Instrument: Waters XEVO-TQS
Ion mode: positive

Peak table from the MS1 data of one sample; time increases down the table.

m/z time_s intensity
166.681 599 8.1e5
430.190 599 5.9e5
529.782 599 5.9e5
149.784 599 5.8e5
120.278 599 4.9e5
436.079 599 4.6e5
492.659 602 6.0e5
457.009 602 5.6e5
191.259 602 4.5e5
162.137 602 4.5e5
230.878 605 1.5e6
231.327 605 8.3e5
139.927 605 8.2e5
150.104 605 6.5e5
423.150 605 5.9e5
508.213 605 4.5e5
230.814 609 2.0e6
492.723 609 8.2e5
501.108 609 7.6e5
438.895 609 5.4e5
118.421 609 5.3e5
465.521 609 3.8e5
465.905 612 1.2e6
318.630 612 5.7e5
262.753 612 5.7e5
396.076 612 5.0e5
149.016 615 1.5e6
190.747 615 7.3e5
429.614 615 6.7e5
394.476 615 6.7e5
396.012 615 5.5e5
422.446 615 4.3e5
421.870 618 1.5e6
190.939 618 1.4e6
528.054 618 6.1e5
474.162 618 6.1e5
514.869 618 5.9e5
403.180 618 4.7e5
537.207 618 4.5e5
509.237 618 4.4e5
501.364 621 1.3e6
432.815 621 7.4e5
120.086 621 4.7e5
288.035 621 2.8e5
421.998 624 1.8e6
395.116 624 1.6e6
431.919 624 7.5e5
385.643 624 5.7e5
504.756 624 4.8e5
493.812 624 4.3e5
429.998 628 1.4e6
179.162 628 6.4e5
430.126 628 5.4e5
146.776 628 5.4e5
279.074 628 5.1e5
318.502 628 5.1e5
395.628 628 2.8e5
416.813 631 1.2e6
167.257 631 8.7e5
395.436 631 8.5e5
386.219 631 8.4e5
489.715 631 8.0e5
278.882 631 7.5e5
505.652 631 7.3e5
501.236 631 5.1e5
358.569 631 3.6e5
149.208 634 1.5e6
191.003 634 1.2e6
491.059 634 6.8e5
268.833 634 6.6e5
421.422 634 3.7e5
230.494 637 1.5e6
466.225 637 1.3e6
429.678 637 1.0e6
434.927 637 9.3e5
492.979 637 7.7e5
501.044 637 6.7e5
385.899 637 6.0e5
268.449 637 4.7e5
268.513 637 4.0e5
429.742 640 1.9e6
395.308 640 1.4e6
506.036 640 1.1e6
527.670 640 4.0e5
465.841 643 1.3e6
191.131 643 1.1e6
465.585 643 8.1e5
492.531 643 6.6e5
250.976 643 4.9e5
508.085 643 4.0e5
432.943 647 7.3e5
421.934 650 2.0e6
492.595 650 1.4e6
166.745 650 1.1e6
278.626 650 9.4e5
120.150 650 7.8e5
361.001 650 7.5e5
139.991 650 7.3e5
268.898 650 6.7e5
119.702 650 6.2e5
507.765 650 5.9e5
448.752 650 5.5e5
505.844 650 5.4e5
190.811 650 4.6e5
422.126 653 1.7e6
199.964 653 8.7e5
457.009 653 6.5e5
439.151 653 4.7e5
149.080 656 1.4e6
148.824 656 1.3e6
140.055 656 8.4e5
140.119 656 5.3e5
191.067 659 1.3e6
358.825 659 1.0e6
423.086 659 7.2e5
230.942 662 2.1e6
148.952 662 1.5e6
358.953 662 1.0e6
139.799 662 8.1e5
119.830 662 6.7e5
514.421 662 5.7e5
429.614 662 5.6e5
182.683 662 3.6e5
394.796 666 1.2e6
430.126 666 9.6e5
190.683 666 8.7e5
430.318 666 6.2e5
514.485 666 6.1e5
421.806 669 3.3e6
166.553 669 1.1e6
430.831 669 6.3e5
500.724 669 4.7e5
421.998 672 1.8e6
395.180 672 1.6e6
167.065 672 1.3e6
508.021 672 8.2e5
231.327 672 5.0e5
144.664 672 4.6e5
394.988 675 1.3e6
191.259 675 1.3e6
191.131 675 1.1e6
336.935 675 9.3e5
149.272 675 7.9e5
279.074 675 7.0e5
456.945 675 5.6e5
150.040 675 4.1e5
429.550 675 3.4e5
231.070 678 1.5e6
448.816 678 1.1e6
395.372 678 8.6e5
466.033 678 8.3e5
139.863 678 6.4e5
422.574 678 4.9e5
279.202 678 4.7e5
422.446 678 4.2e5
423.278 678 4.0e5
166.937 681 1.4e6
313.765 681 1.2e6
465.713 681 1.1e6
465.905 681 7.4e5
500.916 681 6.4e5
395.436 681 3.8e5
148.760 685 1.7e6
423.022 685 5.8e5
493.812 685 3.9e5
167.129 688 1.3e6
422.766 688 7.0e5
500.852 688 5.0e5
394.540 691 2.1e6
119.894 691 9.3e5
456.817 691 6.9e5
431.919 691 5.8e5
507.445 691 5.6e5
507.701 691 4.6e5
514.741 691 4.2e5
167.001 694 1.4e6
493.043 694 1.0e6
278.946 694 8.3e5
506.101 694 7.3e5
429.678 694 6.5e5
119.126 694 3.3e5
395.052 697 1.7e6
466.289 697 1.1e6
493.107 697 9.9e5
279.138 697 9.6e5
492.979 697 8.5e5
422.638 697 6.3e5
268.770 697 6.0e5
456.689 697 5.4e5
422.830 697 3.8e5
149.144 700 1.2e6
421.486 700 7.7e5
358.633 700 7.0e5
514.613 700 6.1e5
279.010 700 5.9e5
500.980 700 5.2e5
358.505 700 5.1e5
288.931 700 4.5e5
563.833 700 4.5e5
199.580 700 3.2e5
466.161 703 1.2e6
167.193 703 1.0e6
493.235 703 8.9e5
465.521 703 7.3e5
120.150 703 6.2e5
119.574 703 5.6e5
386.027 703 5.2e5
150.232 703 5.1e5
161.689 703 4.7e5
493.171 707 1.0e6
231.327 707 8.3e5
148.504 707 8.1e5
314.021 707 7.3e5
507.829 707 7.0e5
358.569 707 6.9e5
466.865 707 6.3e5
490.675 707 6.0e5
491.955 707 5.3e5
166.809 710 1.5e6
421.678 710 1.4e6
191.259 710 6.2e5
422.702 710 6.2e5
423.278 710 5.7e5
430.190 710 5.7e5
191.195 713 9.0e5
423.022 713 8.4e5
118.421 713 7.2e5
359.273 713 6.6e5
119.638 713 4.9e5
359.081 716 9.0e5
429.934 716 5.3e5
179.034 716 5.1e5
394.476 716 4.5e5
421.742 719 2.1e6
278.626 719 8.1e5
429.614 719 5.8e5
334.247 719 4.8e5
369.642 719 4.3e5
148.824 722 1.3e6
431.023 722 7.4e5
422.574 722 5.5e5
500.596 722 4.7e5
536.823 726 9.5e5
278.690 726 8.2e5
395.436 726 7.3e5
423.214 726 6.9e5
505.268 726 5.8e5
149.848 726 5.4e5
120.278 726 4.5e5
190.811 729 5.7e5
423.150 729 5.4e5
181.018 729 5.2e5
429.806 732 4.9e5
120.982 732 4.8e5
421.870 735 1.5e6
422.382 735 1.3e6
119.894 735 7.8e5
139.799 735 6.9e5
139.671 735 6.4e5
385.835 735 6.4e5
466.353 735 3.7e5
278.818 738 8.0e5
385.515 738 4.9e5
279.202 738 4.8e5
178.970 738 4.0e5
430.062 741 9.8e5
492.723 741 9.2e5
433.007 741 6.4e5
422.830 741 6.0e5
278.946 741 5.7e5
395.948 741 3.7e5
180.634 741 3.6e5
369.578 745 8.4e5
492.979 745 6.6e5
432.559 745 5.7e5
279.138 745 4.8e5
230.878 748 1.8e6
120.022 748 1.1e6
492.659 748 5.5e5
489.843 748 4.1e5
394.860 751 1.8e6
117.525 751 1.1e6
421.614 751 1.1e6
500.724 751 8.4e5
422.638 751 7.0e5
422.446 751 6.4e5
505.716 751 3.6e5
148.760 754 2.1e6
118.357 754 1.6e6
423.086 754 7.7e5
465.905 754 7.7e5
350.952 754 5.4e5
500.788 754 4.1e5
190.939 757 2.1e6
190.875 757 1.5e6
493.043 757 1.3e6
148.632 757 1.3e6
191.131 757 1.2e6
120.086 757 7.1e5
528.054 757 5.3e5
422.318 760 1.3e6
508.789 760 9.6e5
150.040 760 6.0e5
120.150 760 5.8e5
465.585 760 3.9e5
117.909 764 3.9e6
421.806 764 1.6e6
514.805 764 9.7e5
359.145 764 7.6e5
422.510 764 6.7e5
456.945 764 3.3e5
119.830 767 1.5e6
166.745 767 1.4e6
395.116 767 1.4e6
429.742 767 8.6e5
492.787 767 8.3e5
421.486 767 8.2e5
190.747 767 7.2e5
396.076 767 6.7e5
166.489 767 5.9e5
529.846 767 5.9e5
563.641 767 4.4e5
231.007 770 2.9e6
268.578 770 4.7e5
465.649 773 7.8e5
250.976 773 6.3e5
422.702 773 5.1e5
395.820 773 4.9e5
500.660 773 4.9e5
118.806 773 3.3e5
358.889 776 9.0e5
431.023 776 8.4e5
396.012 776 7.4e5
429.678 776 6.9e5
430.254 776 5.6e5
149.208 779 1.3e6
279.138 779 1.2e6
359.017 779 9.6e5
370.090 779 7.6e5
268.449 779 7.4e5
500.916 779 6.4e5
385.643 779 4.9e5
250.720 779 3.8e5
231.070 783 1.4e6
119.702 783 8.9e5
423.022 783 7.9e5
139.927 783 7.0e5
119.062 783 5.0e5
139.159 783 5.0e5
436.847 783 4.7e5
436.591 783 4.6e5
482.931 783 4.1e5
493.427 783 3.7e5
314.085 786 4.0e5
422.062 789 1.4e6
507.509 789 6.7e5
191.259 789 5.9e5
501.108 789 4.6e5
161.945 789 4.2e5
149.976 792 8.8e5
408.109 792 8.5e5
119.766 792 7.4e5
395.372 792 6.3e5
139.735 792 6.1e5
178.970 792 5.2e5
450.608 792 3.1e5
231.134 795 2.0e6
231.263 795 1.8e6
230.558 795 1.6e6
167.129 795 1.4e6
492.851 795 1.1e6
279.010 795 1.1e6
278.690 795 1.0e6
466.161 795 4.3e5
506.036 798 7.9e5
422.446 798 5.0e5
422.702 798 4.4e5
395.436 798 4.2e5
230.750 802 1.9e6
149.272 802 7.7e5
318.822 802 6.5e5
434.991 802 6.1e5
507.701 802 5.6e5
422.766 802 5.4e5
178.778 802 4.5e5
120.022 805 1.4e6
167.257 805 8.5e5
422.638 805 6.3e5
492.723 805 5.9e5
432.495 805 5.6e5
507.829 805 5.5e5
430.126 805 5.4e5
190.491 805 3.5e5
190.811 808 1.3e6
466.289 808 9.6e5
492.659 808 5.9e5
434.799 808 4.7e5
231.199 811 1.9e6
119.894 811 8.7e5
140.183 811 5.9e5
